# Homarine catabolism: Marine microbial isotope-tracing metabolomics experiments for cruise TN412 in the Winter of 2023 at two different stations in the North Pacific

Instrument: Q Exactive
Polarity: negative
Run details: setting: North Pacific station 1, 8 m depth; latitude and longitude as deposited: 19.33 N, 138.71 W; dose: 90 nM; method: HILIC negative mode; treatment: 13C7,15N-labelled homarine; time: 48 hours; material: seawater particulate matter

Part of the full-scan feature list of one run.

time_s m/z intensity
1482 738.758 5.4e6
1482 96.987 3.4e6
1482 683.440 2.9e6
1482 754.083 2.0e6
1482 789.404 1.6e6
1482 633.294 1.5e6
1482 707.770 1.4e6
1482 648.119 1.1e6
1482 749.762 1.0e6
1482 205.966 9.9e5
1482 663.807 8.4e5
1482 767.750 7.7e5
1482 420.864 6.8e5
1482 655.290 6.4e5
1482 754.752 5.1e5
1482 702.792 4.6e5
1483 643.797 1.4e6
1483 838.057 1.3e6
1483 189.942 7.6e5
1483 454.352 6.9e5
1483 602.808 3.3e5
1483 417.895 2.8e5
1484 347.886 3.8e7
1484 666.281 1.7e6
1484 568.833 1.2e6
1484 271.938 1.1e6
1484 614.801 7.6e5
1484 402.885 5.8e5
1484 717.446 5.5e5
1484 838.392 3.5e5
1484 682.126 3.2e5
1485 484.851 4.0e6
1485 844.722 2.3e6
1485 719.263 1.7e6
1485 80.011 1.5e6
1485 739.260 1.3e6
1485 296.919 9.7e5
1485 633.795 8.8e5
1485 442.865 8.7e5
1485 661.449 8.1e5
1485 547.829 7.1e5
1485 772.747 6.6e5
1485 769.771 6.3e5
1485 845.225 5.4e5
1485 719.430 5.2e5
1485 897.706 5.1e5
1485 864.717 4.5e5
1485 190.943 4.5e5
1485 768.084 4.3e5
1485 248.973 4.2e5
1485 792.743 4.0e5
1485 402.372 2.8e5
1485 155.964 2.7e5
1485 697.442 2.7e5
1486 246.943 6.8e5
1486 789.740 6.2e5
1486 697.106 5.7e5
1486 866.717 5.3e5
1486 746.755 3.5e5
1486 710.118 3.5e5
1486 128.980 3.2e5
1487 356.904 8.4e5
1487 85.003 8.3e5
1487 84.990 7.6e5
1487 468.856 5.4e5
1487 315.402 5.1e5
1487 283.912 3.4e5
1487 168.972 3.2e5
1487 199.955 2.8e5
1487 375.375 2.6e5
1487 91.029 2.9e6
1487 98.024 2.0e6
1487 65.013 1.9e6
1487 171.960 5.1e5
1487 462.869 5.0e5
1487 177.078 3.7e5
1487 102.019 3.3e5
1487 143.107 3.2e5
1488 120.019 5.1e5
1488 98.035 4.8e5
1488 76.003 4.7e5
1488 135.055 2.9e5
1488 109.003 2.6e5
1489 66.009 2.1e6
1489 99.019 1.6e6
1489 113.035 1.3e6
1489 164.046 8.4e5
1489 120.056 7.3e5
1489 111.055 7.0e5
1489 67.029 6.6e5
1489 139.050 6.0e5
1489 94.004 5.8e5
1489 127.050 5.8e5
1489 133.040 5.3e5
1489 277.925 4.9e5
1489 162.067 4.7e5
1489 107.043 4.0e5
1489 176.046 3.9e5
1489 85.040 3.9e5
1489 104.024 3.9e5
1489 155.045 3.8e5
1489 112.039 3.7e5
1489 101.035 3.5e5
1489 87.019 3.5e5
1489 180.041 3.3e5
1489 162.030 3.0e5
1489 147.030 2.9e5
1489 71.013 2.9e5
1489 170.056 2.7e5
1489 126.019 2.6e5
1489 177.041 2.6e5
1489 96.019 2.6e5
1490 256.927 1.2e6
1490 202.073 2.7e5
1491 163.062 8.6e5
1491 153.030 3.3e5
1491 115.014 2.9e5
1492 83.024 1.0e7
1492 68.013 8.5e6
1492 106.040 7.4e6
1492 109.040 6.9e6
1492 122.035 3.1e6
1492 98.024 3.0e6
1492 136.051 2.7e6
1492 92.024 2.5e6
1492 107.024 2.3e6
1492 95.024 2.2e6
1492 65.997 2.1e6
1492 86.024 2.1e6
1492 82.029 1.9e6
1492 125.035 1.9e6
1492 107.035 1.8e6
1492 148.051 1.8e6
1492 96.008 1.7e6
1492 111.019 1.6e6
1492 121.040 1.6e6
1492 108.019 1.5e6
1492 75.008 1.5e6
1492 134.035 1.5e6
1492 97.040 1.4e6
1492 69.008 1.4e6
1492 110.035 1.2e6
1492 119.024 1.2e6
1492 105.045 1.2e6
1492 123.019 1.1e6
1492 132.056 1.1e6
1492 93.008 1.1e6
1492 137.035 1.1e6
1492 124.051 9.5e5
1492 81.045 9.4e5
1492 138.030 9.3e5
1492 152.046 9.2e5
1492 150.030 8.8e5
1492 94.029 8.4e5
1492 145.051 8.3e5
1492 140.046 8.3e5
1492 72.992 8.2e5
1492 90.009 8.0e5
1492 175.062 7.8e5
1492 114.019 7.6e5
1492 84.008 7.6e5
1492 166.061 7.5e5
1492 161.046 7.5e5
1492 150.066 7.2e5
1492 61.996 6.4e5
1492 146.035 6.4e5
1492 141.030 6.0e5
1492 72.008 6.0e5
1492 131.035 6.0e5
1492 110.024 5.9e5
1492 123.055 5.8e5
1492 130.040 5.8e5
1492 121.051 5.8e5
1492 149.046 5.8e5
1492 100.003 5.4e5
1492 82.040 5.4e5
1492 116.024 5.1e5
1492 179.057 4.8e5
1492 135.019 4.8e5
1492 138.066 4.8e5
1492 84.019 4.7e5
1492 126.030 4.7e5
1492 151.050 4.4e5
1492 178.062 4.2e5
1492 133.051 4.2e5
1492 137.046 3.9e5
1492 79.029 3.8e5
1492 173.046 3.8e5
1492 100.039 3.5e5
1492 193.073 3.5e5
1492 157.051 3.3e5
1492 171.067 3.2e5
1492 147.067 3.0e5
1492 112.003 2.9e5
1492 203.057 2.9e5
1492 143.045 2.7e5
1493 160.051 4.4e5
1493 191.057 4.2e5
1493 189.078 4.0e5
1493 129.030 3.9e5
1493 187.062 3.5e5
1493 89.013 3.4e5
1493 159.067 3.0e5
1493 194.057 2.7e5
1494 62.996 3.9e6
1494 61.001 4.8e5
1494 182.057 2.9e5
1496 65.013 2.1e6
1496 118.040 5.8e5
1496 97.003 3.8e5
1496 168.041 3.8e5
1496 135.030 3.7e5
1496 154.061 3.4e5
1496 205.073 3.1e5
1496 69.016 2.6e5
